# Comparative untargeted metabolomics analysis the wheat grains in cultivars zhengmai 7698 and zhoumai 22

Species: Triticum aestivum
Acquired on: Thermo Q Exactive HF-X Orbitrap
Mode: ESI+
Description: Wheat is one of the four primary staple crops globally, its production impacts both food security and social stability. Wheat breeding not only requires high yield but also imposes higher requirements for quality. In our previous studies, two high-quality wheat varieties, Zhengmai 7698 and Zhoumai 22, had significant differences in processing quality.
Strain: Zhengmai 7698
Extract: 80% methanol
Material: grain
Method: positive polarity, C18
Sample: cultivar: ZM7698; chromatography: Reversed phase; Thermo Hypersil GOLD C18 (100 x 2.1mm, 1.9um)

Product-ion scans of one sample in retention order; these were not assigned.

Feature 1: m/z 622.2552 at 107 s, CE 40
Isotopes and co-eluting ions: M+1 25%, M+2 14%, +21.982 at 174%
Mass  Intensity
353.355  524
300.957  999
184.074  630
163.061  567
145.050  879
118.086  816
81.910  492
81.889  468
72.082  591

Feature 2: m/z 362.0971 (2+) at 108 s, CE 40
Mass  Intensity
362.095  128
281.573  140
281.071  999
279.003  183
272.066  355
261.029  152
219.018  130
214.006  418
201.007  118
200.045  320
191.039  423
182.034  182
158.997  182
145.050  265
127.039  372
97.029  198
85.029  503
69.034  173

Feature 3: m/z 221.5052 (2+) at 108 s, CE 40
Mass  Intensity
213.460  134
207.967  37
203.935  31
189.956  38
179.972  30
175.977  29
161.961  55
160.076  61
149.961  27
148.076  63
135.946  33
111.081  29
104.107  190
90.948  41
74.061  49
72.938  39
58.066  999
55.935  28

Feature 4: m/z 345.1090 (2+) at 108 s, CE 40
Mass  Intensity
305.073  196
264.580  226
264.077  999
255.072  408
245.050  665
229.155  185
221.530  190
215.272  410
215.233  253
183.051  332
174.046  269
155.020  204
145.050  284
127.039  540
97.029  343
85.029  660
69.034  325
57.034  218

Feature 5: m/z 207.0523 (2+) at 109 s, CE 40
Mass  Intensity
216.695  251
189.102  418
189.055  231
175.039  166
170.996  271
164.071  999
163.977  190
161.060  194
161.028  234
147.044  447
146.060  622
146.024  255
110.976  211
105.935  173
98.976  281
90.948  252
85.029  330
72.938  178

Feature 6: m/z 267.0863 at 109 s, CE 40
Mass  Intensity
267.086  25
254.888  25
253.883  56
236.878  37
226.894  60
208.884  68
207.066  34
197.892  35
182.977  110
180.888  51
177.054  169
153.055  57
152.057  30
147.045  37
146.044  49
136.062  999
122.071  207
98.976  53

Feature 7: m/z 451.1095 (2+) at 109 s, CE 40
Mass  Intensity
397.042  319
337.021  290
307.011  147
300.974  152
281.052  123
280.051  345
279.553  154
279.003  172
277.000  725
215.952  758
198.969  178
186.969  331
174.969  168
145.050  599
127.039  903
97.029  362
85.029  999
69.034  290

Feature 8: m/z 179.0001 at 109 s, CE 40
Mass  Intensity
162.022  241
161.059  82
150.990  159
147.044  109
144.011  156
136.953  145
132.979  506
119.049  67
118.943  180
116.017  280
104.964  79
102.969  87
90.948  160
86.990  53
84.960  94
76.022  999
74.953  105
58.996  160

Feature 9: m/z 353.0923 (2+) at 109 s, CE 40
Mass  Intensity
353.092  940
272.567  177
272.065  999
263.060  372
261.028  132
219.018  135
201.007  152
200.044  126
191.039  387
182.997  109
182.034  493
170.997  113
158.996  84
127.039  132
97.029  123
85.029  150
69.034  83
57.034  129

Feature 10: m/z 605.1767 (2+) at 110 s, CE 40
Mass  Intensity
353.592  203
353.092  999
300.981  87
300.946  79
272.065  246
261.028  58
243.017  54
216.212  412
216.186  77
200.044  110
191.039  232
182.997  73
182.905  57
182.034  190
161.028  59
131.018  58
97.029  56
85.029  84

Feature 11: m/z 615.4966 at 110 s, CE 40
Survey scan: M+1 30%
Mass  Intensity
615.496  999
300.950  359
221.540  417
221.518  397
109.413  185
99.762  161
90.925  192

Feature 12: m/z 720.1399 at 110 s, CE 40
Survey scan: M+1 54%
Mass  Intensity
396.036  95
300.949  257
277.002  87
276.327  73
275.995  200
265.942  90
214.138  999
214.113  163
195.021  78

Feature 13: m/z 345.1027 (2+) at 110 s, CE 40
Mass  Intensity
345.100  126
305.072  115
265.077  112
264.578  281
264.077  999
255.071  327
245.051  619
216.611  365
185.030  136
183.051  117
174.045  238
167.020  133
145.050  162
127.039  372
97.029  234
85.029  496
69.034  180
57.034  130

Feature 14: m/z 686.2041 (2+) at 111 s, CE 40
Mass  Intensity
920.729  103
717.921  88
436.264  89
353.592  133
353.092  556
300.973  270
272.065  217
214.211  269
214.185  999
197.998  89
191.039  145
182.034  122
143.123  84

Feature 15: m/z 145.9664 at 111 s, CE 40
Mass  Intensity
95.839  393
73.354  424
62.391  999
58.090  428

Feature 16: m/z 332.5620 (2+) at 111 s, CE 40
Mass  Intensity
428.038  163
314.123  149
300.961  156
242.056  44
236.044  70
232.083  46
170.081  233
152.071  430
136.062  999
134.060  57
124.040  302
123.055  794
109.029  69
108.081  310
98.976  49
97.029  224
85.029  54
69.034  51

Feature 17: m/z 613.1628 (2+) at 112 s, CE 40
Mass  Intensity
313.001  160
300.959  423
284.774  151
228.079  144
216.000  999
215.975  323
164.964  174
141.629  132
139.245  158
132.264  145
124.339  151
107.752  144
95.665  123
86.070  138

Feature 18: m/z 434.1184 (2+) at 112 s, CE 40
Mass  Intensity
434.114  579
353.593  222
353.091  999
300.970  192
272.065  443
264.077  255
263.061  325
221.540  189
214.250  211
214.215  511
201.008  142
191.038  511
182.033  567
170.998  169
127.039  368
110.060  141
97.029  221
85.029  334

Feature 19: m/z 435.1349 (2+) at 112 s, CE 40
Mass  Intensity
353.593  162
300.947  247
279.000  215
272.966  127
264.077  438
263.062  106
254.955  122
245.052  222
213.829  248
213.803  999
191.071  95
191.040  175
145.050  144
127.039  250
97.029  168
85.029  277
69.034  93
62.426  108

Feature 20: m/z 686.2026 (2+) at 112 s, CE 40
Mass  Intensity
825.296  102
787.241  113
353.091  397
300.969  400
272.067  109
214.202  353
214.176  999
182.032  113
152.386  99
99.031  93

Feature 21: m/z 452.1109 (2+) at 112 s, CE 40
Mass  Intensity
738.963  59
407.334  62
399.040  128
339.022  133
300.979  232
281.053  249
279.001  338
277.002  99
218.980  95
213.815  999
188.970  122
176.968  63
145.904  59
145.049  300
127.039  406
97.029  164
85.029  417
69.034  180

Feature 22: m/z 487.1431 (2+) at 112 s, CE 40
Mass  Intensity
469.178  293
387.173  999
325.136  286
310.114  102
300.969  95
300.103  78
293.110  335
292.103  191
277.080  110
225.121  329
220.058  723
218.091  236
218.065  144
171.587  89
127.025  67
120.042  82
95.034  125
85.029  79

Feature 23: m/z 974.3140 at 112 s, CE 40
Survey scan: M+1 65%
Mass  Intensity
809.162  275
709.534  360
709.414  386
540.169  293
535.673  254
508.899  303
300.981  999
300.940  447
165.084  238
105.067  245
87.902  233
82.887  258
67.893  252

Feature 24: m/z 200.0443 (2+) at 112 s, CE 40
Mass  Intensity
215.836  94
189.008  95
183.912  128
170.996  170
164.107  156
156.074  299
146.023  109
141.050  999
140.047  280
128.986  107
124.048  150
110.976  113
98.976  178
97.029  99
96.053  145
95.050  96
85.029  174
73.029  91

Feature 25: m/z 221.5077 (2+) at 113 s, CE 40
Mass  Intensity
216.118  46
204.086  36
194.012  31
189.956  31
175.977  33
161.961  52
160.075  56
149.961  27
148.076  66
111.081  26
105.935  27
104.107  208
90.948  25
74.061  50
72.938  25
59.069  29
58.066  999
55.935  34

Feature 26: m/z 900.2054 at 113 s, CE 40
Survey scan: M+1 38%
Mass  Intensity
709.434  187
579.822  198
366.198  186
301.020  252
300.959  999
112.039  171

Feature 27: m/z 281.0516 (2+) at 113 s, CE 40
Mass  Intensity
339.022  195
309.010  202
279.000  999
254.889  239
238.985  386
236.991  510
236.877  354
226.893  344
218.980  208
216.416  461
208.883  474
200.026  276
188.970  215
145.049  432
127.039  876
97.029  387
85.029  970
69.034  388

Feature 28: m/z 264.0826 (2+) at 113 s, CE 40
Mass  Intensity
245.050  183
217.268  102
191.972  53
185.030  60
183.050  98
174.045  88
155.019  96
147.096  169
146.092  182
144.048  261
127.039  91
122.071  999
119.090  486
118.087  626
97.029  65
85.029  96
81.045  52
57.034  59

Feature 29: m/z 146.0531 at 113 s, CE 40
Mass  Intensity
122.423  631
100.981  646
97.944  586
91.340  596
79.047  600
77.211  535
62.399  999
62.296  701

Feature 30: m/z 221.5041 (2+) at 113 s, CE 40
Mass  Intensity
300.963  55
207.967  33
204.086  37
194.012  30
179.971  37
176.002  28
175.977  35
161.961  70
160.076  70
148.076  64
135.945  29
105.935  35
104.107  205
90.948  36
74.061  40
59.069  31
58.066  999
55.935  30

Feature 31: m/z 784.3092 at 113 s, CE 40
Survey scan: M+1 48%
Mass  Intensity
714.575  136
709.174  104
501.791  107
301.005  116
300.949  360
201.990  109
185.076  115
184.073  999
157.149  104
133.978  105
124.999  207
93.032  103
86.097  203
83.102  98
69.923  95

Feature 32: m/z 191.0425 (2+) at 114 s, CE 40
Mass  Intensity
177.957  556
176.985  362
163.977  237
162.969  347
158.974  243
149.961  214
148.990  334
148.076  999
145.967  341
144.958  291
132.995  202
130.979  740
116.964  198
114.984  400
105.935  198
98.976  196
90.948  219
70.959  203

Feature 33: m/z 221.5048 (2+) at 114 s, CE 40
Mass  Intensity
214.875  98
207.967  43
204.087  47
194.013  38
193.159  29
179.972  30
175.976  39
161.961  69
160.076  54
148.076  61
135.945  26
105.935  28
104.107  191
102.948  30
74.061  48
72.938  27
58.066  999
55.935  40

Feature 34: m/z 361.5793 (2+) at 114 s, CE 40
Mass  Intensity
337.022  164
281.074  331
280.054  154
279.001  325
277.001  524
272.068  179
258.983  158
236.990  118
234.991  204
200.044  116
198.969  188
191.039  175
145.050  464
127.039  727
97.029  308
85.029  999
73.029  112
69.034  349

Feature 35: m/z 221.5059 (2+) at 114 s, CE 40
Mass  Intensity
300.941  27
207.967  38
204.087  44
194.013  36
179.972  27
175.977  34
161.961  58
160.076  60
148.076  46
111.081  29
104.107  184
102.948  28
90.948  27
74.061  36
72.938  29
59.069  29
58.066  999
55.935  38

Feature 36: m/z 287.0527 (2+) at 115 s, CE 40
Mass  Intensity
300.969  151
290.999  109
287.053  999
217.618  539
213.056  75
206.026  278
197.021  111
144.958  80
127.039  100
124.991  79
110.071  96
98.976  89
97.029  68
85.029  253
81.034  192
72.938  106
69.034  83
62.369  80

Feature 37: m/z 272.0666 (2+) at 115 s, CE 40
Mass  Intensity
272.065  936
263.060  194
261.028  168
219.018  171
201.007  154
200.044  341
191.039  999
182.034  519
170.997  178
161.028  140
158.996  188
146.023  148
119.018  142
98.976  210
97.029  164
85.029  184
73.029  195
57.034  154

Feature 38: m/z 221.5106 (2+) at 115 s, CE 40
Mass  Intensity
215.030  94
207.967  40
204.086  49
194.012  38
179.971  41
175.977  40
161.961  86
160.076  68
149.961  26
148.076  63
111.081  34
104.107  186
90.948  38
74.061  44
72.938  33
59.069  26
58.066  999
55.935  27

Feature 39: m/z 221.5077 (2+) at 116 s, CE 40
Mass  Intensity
214.632  90
207.967  38
204.087  37
194.012  36
179.971  40
175.977  31
161.961  79
160.076  63
148.076  60
135.945  27
111.081  32
104.107  209
90.948  30
74.061  43
72.938  28
59.069  27
58.066  999
55.935  37

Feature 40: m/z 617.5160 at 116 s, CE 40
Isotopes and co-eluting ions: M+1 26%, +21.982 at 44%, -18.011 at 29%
Mass  Intensity
617.512  999
603.499  174
559.301  198
401.408  198
300.967  644
235.820  168
199.023  168
95.086  209
81.071  183

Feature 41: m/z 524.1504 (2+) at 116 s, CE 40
Mass  Intensity
524.151  286
443.123  820
362.097  360
353.594  156
353.092  999
300.960  470
272.065  878
263.061  155
261.029  171
232.084  218
200.046  319
191.039  598
182.083  197
182.034  453
136.062  774
127.039  233
97.028  337
85.029  194

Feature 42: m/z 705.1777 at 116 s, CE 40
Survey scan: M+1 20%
Mass  Intensity
705.179  322
612.476  139
300.967  999
186.123  143
71.944  146

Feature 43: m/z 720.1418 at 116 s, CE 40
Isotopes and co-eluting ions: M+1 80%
Mass  Intensity
626.808  78
411.703  78
339.804  74
300.985  103
300.945  122
213.852  999
53.960  55

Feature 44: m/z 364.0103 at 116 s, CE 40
Mass  Intensity
364.009  23
350.059  24
288.978  110
260.984  155
235.952  28
232.989  77
215.962  23
214.998  58
203.053  999
185.042  430
171.972  27
152.057  306
149.952  42
131.941  46
97.029  21

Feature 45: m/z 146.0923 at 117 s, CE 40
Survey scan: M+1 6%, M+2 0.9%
Mass  Intensity
105.412  897
96.509  815
93.675  818
80.090  819
62.345  999
61.461  753
59.042  805
58.271  794

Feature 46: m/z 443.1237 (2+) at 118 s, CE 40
Mass  Intensity
443.126  165
362.096  370
307.012  168
300.972  164
281.071  126
277.001  453
272.568  153
272.066  999
234.991  151
214.148  560
198.970  164
191.039  240
182.034  243
145.050  147
127.039  286
97.029  137
85.029  279
73.029  123

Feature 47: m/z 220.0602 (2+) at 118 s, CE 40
Mass  Intensity
202.108  275
201.957  298
192.017  770
191.972  301
184.098  323
177.957  628
174.113  416
174.006  408
153.956  281
135.946  541
118.943  375
90.949  468
85.029  273
84.045  339
72.938  443
72.081  467
58.066  999
55.935  378

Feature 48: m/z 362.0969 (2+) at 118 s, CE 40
Mass  Intensity
380.022  648
344.000  516
300.961  285
286.979  475
281.072  760
279.001  231
272.065  363
258.983  999
215.453  718
214.993  191
212.978  378
200.045  189
191.040  297
182.035  201
145.050  293
143.957  210
127.039  498
85.029  533

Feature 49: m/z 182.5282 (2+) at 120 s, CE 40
Mass  Intensity
167.972  369
165.055  329
164.057  140
149.961  872
147.044  111
136.076  671
123.946  388
123.044  333
119.049  159
117.935  112
107.951  127
105.935  999
105.034  168
90.948  218
89.940  218
72.938  210
71.930  187
55.935  306

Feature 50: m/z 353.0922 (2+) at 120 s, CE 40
Mass  Intensity
353.094  844
300.969  97
272.567  176
272.065  999
263.060  269
261.028  140
219.018  125
217.783  388
201.008  104
191.039  333
182.034  436
170.997  172
146.023  112
131.019  100
127.039  113
97.029  118
85.029  182
57.034  106

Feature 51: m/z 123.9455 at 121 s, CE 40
Mass  Intensity
96.045  916
80.050  999
76.472  612
69.268  585
62.144  641

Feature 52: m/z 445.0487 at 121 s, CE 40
Mass  Intensity
399.041  170
397.023  66
368.441  74
309.012  183
300.972  85
279.001  999
278.970  94
236.991  293
221.009  128
220.984  178
218.979  160
200.969  165
188.970  143
176.970  141
160.973  94
134.959  69
67.925  61
50.077  61

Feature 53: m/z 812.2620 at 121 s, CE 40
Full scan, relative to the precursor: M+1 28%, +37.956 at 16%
Mass  Intensity
300.977  176
216.863  999
163.866  117
118.931  134
88.952  129
64.932  135

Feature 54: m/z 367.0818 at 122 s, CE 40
Mass  Intensity
300.971  368
272.066  876
263.982  157
247.039  274
216.868  910
216.841  378
205.057  999
204.057  361
203.053  967
199.018  210
191.041  173
187.048  442
185.043  511
182.034  171
122.955  135
122.075  141
98.976  152
67.055  234

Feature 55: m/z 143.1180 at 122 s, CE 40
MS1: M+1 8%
Mass  Intensity
86.824  189
84.960  999
62.389  306
51.213  167

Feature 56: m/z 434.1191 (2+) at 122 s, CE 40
Mass  Intensity
434.114  420
353.591  219
353.091  999
300.959  227
272.064  528
263.061  237
261.027  138
219.019  133
215.993  842
201.008  127
191.038  528
182.998  139
182.034  513
173.029  141
170.996  180
127.039  157
85.029  184
62.384  131

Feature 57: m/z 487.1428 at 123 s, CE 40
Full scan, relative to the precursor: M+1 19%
Mass  Intensity
487.137  999
378.359  53
56.972  44
53.930  56

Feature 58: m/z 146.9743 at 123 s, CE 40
Mass  Intensity
129.018  999
119.049  725
68.998  530
65.896  292
56.032  301

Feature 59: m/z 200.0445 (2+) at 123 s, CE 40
Mass  Intensity
217.993  134
201.923  96
183.912  131
182.118  282
170.997  82
164.107  964
160.013  77
156.074  307
141.050  999
140.047  278
136.112  306
124.048  139
122.096  314
98.976  92
96.053  145
95.050  94
85.029  95
55.935  78

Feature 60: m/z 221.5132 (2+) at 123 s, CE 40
Mass  Intensity
207.966  35
179.971  38
175.977  37
161.961  67
160.075  64
148.075  67
146.060  26
135.945  27
121.065  26
111.081  28
104.107  160
90.948  31
74.061  47
72.938  25
59.069  26
58.066  999
55.935  34

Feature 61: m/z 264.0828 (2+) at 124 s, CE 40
Mass  Intensity
245.946  90
245.050  183
219.917  102
217.951  72
208.884  77
191.972  267
183.051  99
174.045  72
155.019  114
145.049  65
144.048  280
127.039  102
122.071  999
97.029  73
90.948  94
85.029  155
72.938  169
55.935  113

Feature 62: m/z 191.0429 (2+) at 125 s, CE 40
Mass  Intensity
214.634  215
177.957  496
176.985  344
163.977  238
162.969  268
158.974  268
149.961  167
148.990  275
148.076  999
145.967  313
144.958  233
132.995  226
130.979  753
114.984  438
105.935  164
90.948  199
72.938  180
70.959  195

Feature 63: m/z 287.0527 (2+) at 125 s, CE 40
Mass  Intensity
411.045  215
291.003  264
287.053  999
217.640  226
217.613  245
206.026  826
200.045  184
197.021  231
174.019  229
145.050  249
143.002  177
127.039  375
124.991  193
119.018  212
98.976  316
97.029  286
85.029  676
69.034  250

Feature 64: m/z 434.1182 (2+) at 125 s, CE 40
Mass  Intensity
434.116  432
353.594  255
353.092  999
300.981  79
272.065  231
263.059  286
261.029  79
215.062  185
215.035  260
201.008  97
200.044  88
191.039  332
182.997  101
182.034  488
170.996  82
127.039  115
97.029  119
85.029  125

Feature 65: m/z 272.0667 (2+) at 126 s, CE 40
Mass  Intensity
272.065  930
263.061  186
261.028  154
219.018  198
201.007  139
200.044  303
191.039  999
182.034  494
170.997  218
161.028  164
158.997  208
155.028  130
146.023  170
119.018  130
98.976  209
97.029  177
85.029  188
73.029  204

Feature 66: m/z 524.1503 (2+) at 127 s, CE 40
Mass  Intensity
524.149  472
443.626  244
443.123  999
362.098  379
353.093  678
300.963  186
272.567  183
272.065  881
261.028  175
216.552  648
191.039  554
182.082  288
182.034  409
136.076  188
136.063  163
127.039  194
97.028  168
85.029  268

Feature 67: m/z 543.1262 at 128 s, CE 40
Mass  Intensity
543.132  999
423.078  22
381.080  140
369.282  18
300.968  61
216.131  191
180.145  20
149.962  18
118.047  18

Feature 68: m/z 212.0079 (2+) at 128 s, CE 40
Mass  Intensity
267.002  272
189.005  265
179.999  999
177.007  285
166.086  287
158.996  450
156.997  928
147.992  512
144.007  488
143.010  275
134.005  746
125.000  326
111.002  652
110.060  546
101.997  998
89.008  362
59.050  264
55.935  295

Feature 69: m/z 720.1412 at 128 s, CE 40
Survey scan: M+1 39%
Mass  Intensity
352.015  431
300.967  999
239.877  465
158.805  460
54.895  371

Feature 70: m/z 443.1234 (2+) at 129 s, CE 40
Mass  Intensity
362.598  107
362.096  357
307.010  107
300.948  104
281.072  147
277.000  335
272.567  176
272.066  999
261.029  100
234.990  105
200.044  181
198.969  113
191.039  316
182.034  255
145.049  89
127.039  166
97.029  86
85.029  205

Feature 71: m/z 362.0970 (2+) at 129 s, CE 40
Mass  Intensity
300.949  222
281.070  907
272.066  276
261.029  184
219.017  116
213.368  999
213.343  109
200.045  338
191.039  468
182.034  133
158.997  143
145.049  116
127.039  294
98.976  111
97.029  191
85.029  467
69.034  179
62.447  111

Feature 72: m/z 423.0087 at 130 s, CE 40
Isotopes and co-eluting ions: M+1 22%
Mass  Intensity
423.010  68
404.999  222
342.997  74
317.021  93
300.959  235
267.003  190
248.992  258
223.013  143
217.935  70
214.173  999
205.003  182
186.992  173
161.013  179
143.002  386
124.991  502
98.976  159
84.960  159
56.966  216

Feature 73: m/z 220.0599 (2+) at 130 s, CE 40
Mass  Intensity
218.056  456
205.987  463
201.956  999
191.971  468
177.956  731
165.992  674
161.961  580
149.961  610
145.966  558
135.945  454
131.950  451
118.943  521
90.948  881
89.940  497
72.938  947
71.930  414
58.066  624
55.935  840

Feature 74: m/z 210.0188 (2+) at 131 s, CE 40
Mass  Intensity
193.034  81
183.913  60
175.024  400
167.971  162
166.047  135
165.055  49
157.013  404
149.961  357
147.029  528
144.958  50
139.002  338
130.981  50
129.018  999
111.008  64
106.026  56
105.935  143
72.938  62
55.935  104
